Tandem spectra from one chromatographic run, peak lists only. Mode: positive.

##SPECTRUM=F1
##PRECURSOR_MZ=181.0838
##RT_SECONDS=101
             m/z (Th)    Relative intensity
              144.057                   999
              115.054                   553
              116.062                   390
              145.060                   173
              123.080                    59
              117.065                    50
              126.045                    45
               97.970                    40
              137.097                    33
              143.070                    26
END

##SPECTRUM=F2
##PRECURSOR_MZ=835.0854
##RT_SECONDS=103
             m/z (Th)    Relative intensity
              214.063                   999
              622.030                   939
              216.060                   333
              197.037                   270
              196.053                   178
              623.032                   158
              215.067                   139
              151.031                   137
              179.026                    98
              199.034                    96
              198.045                    65
              153.028                    52
              217.064                    42
              181.024                    27
END

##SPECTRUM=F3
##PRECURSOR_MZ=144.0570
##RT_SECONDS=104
             m/z (Th)    Relative intensity
              115.054                   999
              116.060                   213
              144.056                   145
              117.064                    30
END

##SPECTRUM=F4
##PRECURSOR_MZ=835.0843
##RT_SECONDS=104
             m/z (Th)    Relative intensity
              214.063                   999
              622.029                   894
              216.060                   338
              197.036                   275
              196.053                   166
              623.032                   153
              151.031                   145
              215.066                   144
              199.034                   100
              179.025                    73
              198.045                    54
              153.028                    44
              217.063                    28
              624.030                    25
END

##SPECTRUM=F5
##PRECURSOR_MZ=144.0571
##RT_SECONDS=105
             m/z (Th)    Relative intensity
              115.054                   999
              116.060                   225
              144.057                   175
               89.040                    36
              122.020                    23
END

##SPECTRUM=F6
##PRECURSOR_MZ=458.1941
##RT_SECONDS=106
             m/z (Th)    Relative intensity
              214.063                   999
              151.031                   765
              197.036                   493
              196.053                   409
              179.026                   375
              153.028                   308
              216.061                   298
              199.033                   204
              198.042                   145
              215.066                   110
              181.024                   105
              180.032                    67
              152.033                    63
              144.057                    52
END

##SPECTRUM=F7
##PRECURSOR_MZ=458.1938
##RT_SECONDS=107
             m/z (Th)    Relative intensity
              214.063                   999
              151.031                   782
              197.037                   587
              179.026                   358
              196.054                   329
              153.028                   315
              216.059                   270
              198.046                   232
              199.035                   186
              181.022                   147
              215.068                   121
              155.025                   106
              152.034                   104
              144.059                    92
END

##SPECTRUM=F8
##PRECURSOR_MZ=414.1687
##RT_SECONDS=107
             m/z (Th)    Relative intensity
              214.062                   999
              151.032                   861
              197.037                   667
              196.053                   326
              179.028                   317
              199.033                   250
              153.030                   250
              144.057                   169
              198.047                   167
              181.023                   153
              216.060                   120
              215.062                    78
              152.033                    70
              140.071                    66
END

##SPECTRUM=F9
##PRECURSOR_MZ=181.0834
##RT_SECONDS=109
             m/z (Th)    Relative intensity
              144.056                   999
              115.055                   648
              116.061                   584
              145.060                   196
              123.081                   195
              117.062                    59
              126.045                    45
               97.968                    40
              124.084                    40
              171.057                    31
               91.055                    29
               97.065                    29
              125.015                    28
              143.073                    25
END

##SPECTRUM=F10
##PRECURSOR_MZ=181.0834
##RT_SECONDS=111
             m/z (Th)    Relative intensity
              144.057                   999
              115.054                   448
              116.061                   405
              123.080                   244
              145.059                   164
              143.074                    73
              117.063                    56
              126.044                    44
              118.942                    41
               97.970                    38
              137.097                    35
              105.068                    34
              115.005                    34
               91.055                    32
END

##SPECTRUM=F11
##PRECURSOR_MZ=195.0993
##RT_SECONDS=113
             m/z (Th)    Relative intensity
              116.062                   999
              115.054                   820
              151.030                   613
              144.058                   421
              135.044                   213
              107.050                   186
              143.072                   144
              125.015                   123
              137.016                    97
              119.074                    71
              179.026                    63
              117.063                    58
              108.054                    45
              145.062                    40
END

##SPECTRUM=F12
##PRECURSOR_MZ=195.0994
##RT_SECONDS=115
             m/z (Th)    Relative intensity
              116.063                   999
              115.055                   492
              151.031                   449
              107.049                   362
              144.057                   319
              135.044                   248
              143.072                   165
              125.014                   115
              123.080                    92
              117.064                    91
              137.096                    63
               91.053                    62
              179.028                    61
              137.015                    59
END

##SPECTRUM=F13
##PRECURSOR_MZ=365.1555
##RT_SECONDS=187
             m/z (Th)    Relative intensity
              363.162                   999
              305.157                   576
              365.159                   160
              129.104                    84
              306.162                    64
               84.081                    54
              123.080                    37
              110.071                    34
              136.074                    30
              233.072                    30
              309.167                    30
              339.211                    30
              221.126                    30
               98.975                    29
END

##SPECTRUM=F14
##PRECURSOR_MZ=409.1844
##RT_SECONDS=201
             m/z (Th)    Relative intensity
              407.189                   999
              349.183                   421
              409.183                   106
              350.187                    54
              136.075                    44
               86.096                    30
               84.080                    21
END

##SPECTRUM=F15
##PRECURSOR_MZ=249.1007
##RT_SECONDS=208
             m/z (Th)    Relative intensity
              139.003                   999
              111.008                   486
              157.050                   224
              157.014                   115
              133.049                   106
              115.039                    89
              129.019                    67
               68.998                    64
              140.008                    62
              193.085                    33
              123.081                    29
              107.087                    28
              112.014                    21
               81.072                    20
END

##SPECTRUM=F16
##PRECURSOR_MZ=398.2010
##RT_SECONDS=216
             m/z (Th)    Relative intensity
               98.097                   999
              300.233                   790
              301.236                   138
               99.100                   103
              282.221                    75
              120.080                    35
               86.097                    34
              136.078                    29
              180.101                    24
              124.074                    24
              157.097                    20
END

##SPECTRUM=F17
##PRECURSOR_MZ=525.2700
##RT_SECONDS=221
             m/z (Th)    Relative intensity
              525.270                   999
              412.185                   484
              349.153                   230
              306.148                   187
              377.149                    98
              413.188                    86
              220.110                    74
              223.106                    71
              402.205                    59
              307.138                    56
              334.142                    54
              136.076                    54
              265.129                    50
              350.156                    45
END

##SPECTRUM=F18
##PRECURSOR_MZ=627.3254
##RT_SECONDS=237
             m/z (Th)    Relative intensity
              627.327                   999
              624.039                   271
              569.323                    88
              319.169                    79
              625.044                    68
              301.160                    42
              180.107                    37
              329.159                    36
              120.081                    33
              323.147                    33
              209.079                    29
              245.117                    29
              166.088                    28
              320.175                    28
END

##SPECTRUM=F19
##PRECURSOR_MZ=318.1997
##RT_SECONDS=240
             m/z (Th)    Relative intensity
              243.116                   999
              285.128                   870
              257.132                   797
              258.116                   427
              246.140                   363
              301.156                   303
              215.121                   262
              229.135                   262
              257.166                   256
              231.115                   236
              124.080                   234
              164.073                   219
              212.112                   201
              180.103                   193
END

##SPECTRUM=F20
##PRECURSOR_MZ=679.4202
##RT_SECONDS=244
             m/z (Th)    Relative intensity
              133.087                   999
               89.061                   743
              177.116                   364
              175.100                    85
              134.090                    76
              180.104                    72
               90.065                    71
               87.046                    70
              131.074                    55
              209.080                    49
              425.187                    44
              221.138                    44
              229.156                    42
              215.142                    39
END

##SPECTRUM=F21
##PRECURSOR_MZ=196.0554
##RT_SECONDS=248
             m/z (Th)    Relative intensity
              144.059                   999
              125.017                   739
              116.063                   699
              151.032                   636
              115.056                   480
              196.054                   406
              127.016                   240
              154.042                   188
              135.045                   178
              119.075                   166
              153.030                   130
              107.050                   128
              179.028                   102
              118.066                    90
END

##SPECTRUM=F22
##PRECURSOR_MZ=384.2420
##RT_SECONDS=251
             m/z (Th)    Relative intensity
               89.061                   999
              133.088                   656
               73.030                   362
              102.070                   179
               80.055                   175
              124.082                   151
               87.046                   141
              177.115                   124
              115.076                    64
               90.065                    46
              111.075                    46
               71.050                    39
              131.069                    37
              120.081                    36
END

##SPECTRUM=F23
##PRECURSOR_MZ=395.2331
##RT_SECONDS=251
             m/z (Th)    Relative intensity
               89.061                   999
              133.088                   800
              177.116                   448
              144.079                   128
               73.031                   100
               87.045                    99
              102.070                    85
              331.180                    81
              124.082                    72
              221.142                    66
              134.092                    57
               80.058                    53
              193.070                    48
               90.065                    43
END

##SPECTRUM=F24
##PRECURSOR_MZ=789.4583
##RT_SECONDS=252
             m/z (Th)    Relative intensity
              789.459                   999
               89.061                     5
              133.089                     5
END

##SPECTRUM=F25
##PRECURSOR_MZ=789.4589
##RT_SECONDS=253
             m/z (Th)    Relative intensity
              789.458                   999
               89.062                     9
              133.090                     7
              209.079                     6
              134.097                     5
              415.195                     5
END

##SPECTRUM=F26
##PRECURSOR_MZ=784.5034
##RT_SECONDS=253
             m/z (Th)    Relative intensity
              133.088                   999
               89.062                   349
              177.116                   330
              784.500                   287
              767.466                   156
              131.071                   124
              415.195                   106
              768.472                    93
              180.105                    80
              425.230                    75
              413.192                    74
              175.097                    72
              221.142                    69
              352.156                    65
END

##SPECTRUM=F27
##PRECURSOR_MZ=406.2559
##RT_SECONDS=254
             m/z (Th)    Relative intensity
               89.062                   999
              133.088                   656
               73.030                   289
              102.069                   194
              124.083                   154
               80.056                   141
               87.045                   140
              177.115                   138
              146.096                    43
              194.121                    37
              134.092                    33
               90.064                    30
              159.104                    30
              131.073                    27
END

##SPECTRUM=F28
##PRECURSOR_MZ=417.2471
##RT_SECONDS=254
             m/z (Th)    Relative intensity
              133.088                   999
               89.062                   981
              177.115                   473
              144.078                   123
              102.069                    86
              221.144                    84
              293.154                    74
               73.030                    68
              124.082                    62
               87.046                    60
              166.091                    59
              220.135                    58
              134.091                    57
              294.162                    56
END

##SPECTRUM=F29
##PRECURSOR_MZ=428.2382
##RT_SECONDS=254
             m/z (Th)    Relative intensity
              428.238                   999
              425.732                   131
              425.228                   111
               89.062                    97
              133.088                    89
              177.115                    61
              233.074                    53
              277.101                    33
              144.079                    31
              426.232                    27
              207.059                    25
              189.045                    22
              251.086                    20
              403.215                    19
END

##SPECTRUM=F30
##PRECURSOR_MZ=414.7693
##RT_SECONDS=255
             m/z (Th)    Relative intensity
               89.061                   999
              133.088                   838
              177.115                   381
              124.082                   137
               73.030                    96
              144.079                    85
               80.056                    81
               87.046                    74
              221.144                    69
              209.084                    66
              102.070                    64
              131.073                    52
              134.090                    48
              199.096                    48
END

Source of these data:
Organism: Homo sapiens
Instrument: maXis
Preparation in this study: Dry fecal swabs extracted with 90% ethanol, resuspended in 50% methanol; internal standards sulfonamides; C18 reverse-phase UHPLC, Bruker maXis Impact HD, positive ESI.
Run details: extract: 90% ethanol, resuspended in 50% methanol; method: C18 RP-UHPLC, positive ESI, Bruker maXis Impact HD; material: feces (swab extract)
Title: feeding study
Accession: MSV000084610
